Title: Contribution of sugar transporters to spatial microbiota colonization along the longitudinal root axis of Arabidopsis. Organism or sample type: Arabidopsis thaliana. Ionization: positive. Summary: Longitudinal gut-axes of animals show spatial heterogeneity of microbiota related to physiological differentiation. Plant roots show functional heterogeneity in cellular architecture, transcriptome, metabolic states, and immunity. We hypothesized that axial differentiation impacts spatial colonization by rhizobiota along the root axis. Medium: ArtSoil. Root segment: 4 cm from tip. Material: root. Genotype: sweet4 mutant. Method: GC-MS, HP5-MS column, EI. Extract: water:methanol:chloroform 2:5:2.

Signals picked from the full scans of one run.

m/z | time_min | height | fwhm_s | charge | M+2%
279.1 | 20.73 | 5.8e3 | 2 | - | -
339.0 | 20.73 | 4.6e3 | 2 | 1 | -
416.1 | 20.73 | 4.5e3 | 2 | - | -
206.0 | 20.73 | 2.7e3 | 4 | - | -
369.1 | 20.74 | 1.4e4 | 2 | - | -
267.0 | 20.74 | 1.3e4 | 2 | 1 | 25
415.1 | 20.74 | 9.7e3 | 2 | - | -
327.0 | 20.74 | 9.5e3 | 2 | 1 | 24
265.0 | 20.74 | 7.6e3 | 2 | - | -
205.0 | 20.74 | 6.4e3 | 3 | - | -
325.0 | 20.74 | 6.3e3 | 2 | 1 | -
370.1 | 20.74 | 6.1e3 | 2 | - | -
399.0 | 20.74 | 4.3e3 | 2 | 1 | -
475.0 | 20.74 | 3.3e3 | 2 | 1 | -
417.0 | 20.74 | 3.0e3 | 2 | - | -
461.0 | 20.74 | 3.0e3 | 2 | 1 | -
403.0 | 20.74 | 2.9e3 | 2 | 1 | -
266.0 | 20.74 | 2.7e3 | 2 | - | -
280.1 | 20.74 | 2.3e3 | 2 | - | -
249.0 | 20.74 | 2.2e3 | 3 | - | -
413.0 | 20.74 | 2.2e3 | 2 | - | -
459.0 | 20.74 | 1.9e3 | 2 | - | -
384.9 | 20.74 | 1.7e3 | 2 | 1 | -
505.1 | 20.74 | 1.0e4 | 2 | 1 | 15
371.1 | 20.74 | 3.4e3 | 2 | 1 | 19
489.1 | 20.74 | 2.9e3 | 2 | 1 | -
353.1 | 20.74 | 1.9e3 | 2 | - | -
535.0 | 20.74 | 1.8e3 | 2 | 1 | -
204.1 | 20.85 | 1.1e4 | 2 | - | -
361.2 | 20.85 | 6.8e3 | 2 | 1 | 19
206.0 | 20.85 | 1.9e3 | 3 | - | -
315.0 | 20.92 | 3.2e3 | 2 | 1 | -
169.0 | 20.93 | 6.8e3 | 2 | - | -
196.0 | 20.93 | 4.7e3 | 1 | - | -
243.1 | 20.93 | 3.9e3 | 2 | 1 | -
271.1 | 20.93 | 3.3e3 | 2 | 1 | 22
319.1 | 20.93 | 1.8e3 | 2 | - | -
268.0 | 20.93 | 2.0e3 | 2 | - | -
156.0 | 20.98 | 4.2e3 | 2 | - | -
187.0 | 20.98 | 3.7e3 | 2 | - | -
